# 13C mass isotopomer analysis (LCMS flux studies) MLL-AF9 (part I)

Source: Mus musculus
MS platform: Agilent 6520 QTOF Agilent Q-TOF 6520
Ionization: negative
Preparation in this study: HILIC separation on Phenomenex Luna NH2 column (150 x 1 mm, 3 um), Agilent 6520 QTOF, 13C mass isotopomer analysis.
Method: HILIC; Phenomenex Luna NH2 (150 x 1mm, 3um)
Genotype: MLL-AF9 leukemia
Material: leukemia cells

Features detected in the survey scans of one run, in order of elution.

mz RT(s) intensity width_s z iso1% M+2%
422.091 1027 3.3e3 12 - - -
131.034 1028 2.2e3 8 - - -
346.061 1028 1.5e3 11 - - -
308.076 1028 1.5e3 45 - - -
390.123 1028 1.4e3 9 - - -
399.052 1029 1.4e3 17 - - -
330.077 1029 1.3e3 13 - - -
621.035 1030 3.3e3 10 1 32 -
260.917 1030 2.9e3 6 - - -
271.157 1030 1.7e3 24 - - -
527.278 1030 1.4e3 37 - - -
189.038 1031 1.9e3 14 - - -
147.027 1031 1.4e3 9 - - -
115.075 1032 1.6e3 149 - - -
380.904 1033 1.7e3 36 - - -
261.055 1033 1.3e3 19 - - -
119.034 1034 2.2e3 43 - - -
261.059 1034 1.3e3 12 - - -
234.920 1035 1.8e3 41 - - -
581.034 1036 5.2e3 9 1 29 32
970.473 1036 3.9e3 10 1 49 22
307.079 1036 3.1e3 68 - - -
484.733 1036 3.0e3 8 2 50 -
272.000 1036 2.2e3 11 - - -
327.034 1036 1.6e3 9 - - -
415.178 1036 1.2e3 26 - - -
325.031 1037 3.7e3 169 - - -
274.051 1037 3.2e3 32 - - -
271.159 1037 2.0e3 9 - - -
486.248 1037 1.7e3 87 - - -
402.996 1037 1.4e3 11 - - -
214.916 1037 1.4e3 14 - - -
360.140 1037 1.3e3 29 - - -
620.019 1038 2.9e3 10 - - -
488.268 1038 1.4e3 23 - - -
260.919 1039 3.3e3 16 - - -
442.133 1039 2.7e3 56 - - -
458.221 1039 1.7e3 85 - - -
545.284 1039 1.4e3 57 - - -
314.906 1040 1.9e3 13 - - -
444.236 1040 1.8e3 50 - - -
780.024 1040 1.6e3 10 1 31 -
248.043 1040 1.4e3 12 - - -
117.018 1041 1.6e3 8 - - -
304.062 1041 1.5e3 57 - - -
399.051 1041 1.3e3 37 - - -
451.304 1041 1.3e3 13 1 28 -
345.089 1042 3.5e3 162 - - -
503.272 1042 2.4e3 162 - - -
388.131 1043 2.8e3 140 - - -
175.042 1044 4.0e3 154 1 16 -
871.406 1044 3.3e3 13 1 46 21
472.248 1044 2.4e3 220 - - -
435.197 1044 2.1e3 8 2 48 -
652.305 1044 1.5e3 15 1 44 -
443.131 1045 3.6e3 64 1 37 -
288.066 1045 1.3e3 35 - - -
329.922 1046 1.8e3 29 - - -
317.097 1046 1.6e3 11 - - -
235.180 1046 1.5e3 98 - - -
488.269 1046 1.4e3 68 - - -
152.985 1048 2.2e3 9 - - -
129.018 1049 2.6e3 10 - - -
173.003 1049 2.0e3 9 - - -
347.086 1049 1.9e3 18 - - -
479.298 1049 1.9e3 8 1 31 -
184.984 1050 3.3e3 9 - - -
186.993 1050 1.4e3 10 - - -
214.912 1050 1.3e3 57 - - -
235.178 1050 1.3e3 7 - - -
186.989 1051 1.5e3 10 - - -
431.176 1051 1.4e3 34 1 40 -
531.284 1051 1.3e3 80 - - -
143.107 1052 1.6e3 63 - - -
327.034 1053 1.6e3 30 - - -
358.154 1053 1.5e3 32 - - -
670.223 1053 1.4e3 270 - - -
390.131 1053 1.3e3 48 - - -
276.045 1054 1.3e3 12 - - -
195.033 1055 1.4e3 9 - - -
617.243 1055 1.3e3 17 - - -
157.120 1056 1.7e3 15 - - -
437.288 1056 1.3e3 15 1 36 -
331.103 1057 2.7e3 214 - - -
529.287 1057 2.3e3 138 - - -
314.903 1057 2.2e3 15 - - -
401.021 1057 1.9e3 11 - - -
304.067 1058 1.5e3 8 - - -
499.276 1058 1.3e3 26 - - -
431.172 1058 1.2e3 9 - - -
344.034 1059 1.4e3 7 - - -
487.280 1060 3.7e3 293 - - -
475.940 1060 2.9e3 8 1 17 45
470.255 1061 4.5e3 248 1 39 -
260.917 1061 3.0e3 22 - - -
358.156 1061 1.6e3 18 - - -
439.968 1061 1.6e3 9 - - -
664.321 1061 1.5e3 50 - - -
422.108 1061 1.3e3 63 - - -
517.271 1062 1.6e3 78 - - -
527.276 1062 1.3e3 51 - - -
168.990 1063 4.7e3 9 1 11 -
636.246 1063 1.6e3 104 - - -
289.092 1063 1.3e3 25 - - -
345.091 1064 3.4e3 13 - - -
170.996 1064 2.7e3 10 - - -
276.049 1064 1.3e3 58 - - -
440.130 1065 2.0e3 8 - - -
329.092 1066 2.3e3 106 - - -
336.898 1066 1.9e3 77 - - -
389.122 1066 1.8e3 85 - - -
415.175 1066 1.3e3 65 - - -
719.056 1067 3.4e3 10 2 52 -
513.295 1068 2.8e3 230 - - -
389.126 1068 1.5e3 11 - - -
288.065 1068 1.3e3 12 - - -
958.745 1069 1.7e3 12 3 110 -
501.263 1070 2.2e3 102 - - -
718.806 1070 2.1e3 11 1 56 -
347.090 1071 2.0e3 13 - - -
502.253 1071 1.3e3 128 - - -
424.975 1072 1.4e3 12 - - -
514.882 1073 2.8e3 11 1 34 55
480.969 1073 1.7e3 11 - - -
478.921 1073 1.5e3 8 - - -
390.126 1073 1.5e3 29 - - -
476.924 1074 2.5e3 11 - - -
323.030 1074 1.5e3 9 - - -
407.007 1075 5.3e3 10 - - -
406.004 1075 4.8e3 11 - - -
561.950 1075 1.2e3 6 - - -
408.010 1076 3.1e3 13 - - -
467.987 1077 2.2e3 11 - - -
192.957 1077 1.7e3 70 - - -
283.263 1077 1.7e3 105 - - -
448.003 1078 4.9e3 11 1 23 16
158.924 1078 3.9e3 12 - - -
483.979 1078 3.8e3 12 1 25 64
346.057 1079 6.1e3 12 - - -
521.934 1079 3.9e3 11 1 22 55
853.051 1079 3.7e3 8 1 46 27
613.840 1079 2.9e3 11 1 23 48
891.006 1079 2.4e3 8 - - -
966.919 1079 1.4e3 9 1 45 74
541.931 1080 2.1e3 7 - - -
431.036 1080 2.0e3 11 - - -
928.957 1080 1.5e3 9 1 66 37
597.866 1080 1.4e3 10 - - -
611.841 1081 2.6e3 12 - - -
805.984 1081 2.3e3 5 - - -
956.974 1081 1.3e3 67 - - -
197.806 1083 1.7e3 154 - - -
517.267 1083 1.4e3 31 - - -
499.280 1084 1.3e3 27 - - -
304.065 1084 1.3e3 18 - - -
330.081 1085 1.8e3 40 - - -
358.153 1085 1.7e3 10 - - -
519.264 1085 1.4e3 19 - - -
160.842 1086 1.9e3 12 - - -
347.087 1086 1.8e3 54 - - -
317.096 1086 1.5e3 45 - - -
248.046 1088 1.3e3 10 - - -
533.173 1088 1.3e3 9 - - -
261.058 1091 1.3e3 6 - - -
423.094 1092 1.4e3 50 - - -
635.248 1092 1.3e3 16 - - -
141.016 1094 1.3e3 121 - - -
332.695 1095 1.5e3 35 - - -
271.156 1096 2.2e3 108 - - -
261.054 1097 1.4e3 22 - - -
329.922 1098 2.1e3 25 - - -
336.895 1099 2.5e3 26 - - -
173.955 1100 1.5e3 9 - - -
288.067 1101 1.3e3 99 - - -
198.953 1102 1.4e3 30 - - -
380.905 1104 1.9e3 32 - - -
313.907 1105 1.5e3 31 - - -
108.901 1106 2.0e3 36 - - -
344.030 1106 1.6e3 96 - - -
210.929 1107 2.2e3 11 - - -
59.014 1109 1.5e3 62 - - -
334.692 1110 1.3e3 38 - - -
195.810 1114 1.6e3 89 - - -
330.078 1114 1.5e3 20 - - -
808.118 1115 2.0e3 10 1 31 31
368.996 1115 1.3e3 12 - - -
230.530 1116 2.8e3 11 - - -
519.931 1118 3.4e3 9 - - -
207.068 1118 1.8e3 67 - - -
522.031 1118 1.6e3 10 - - -
465.081 1118 1.6e3 9 - - -
458.221 1118 1.4e3 23 - - -
636.241 1118 1.3e3 15 - - -
119.034 1119 2.7e3 19 - - -
489.273 1119 2.2e3 156 - - -
444.237 1119 2.0e3 122 - - -
517.270 1119 1.9e3 65 - - -
141.017 1119 1.7e3 25 - - -
358.154 1119 1.6e3 56 - - -
486.249 1119 1.6e3 171 - - -
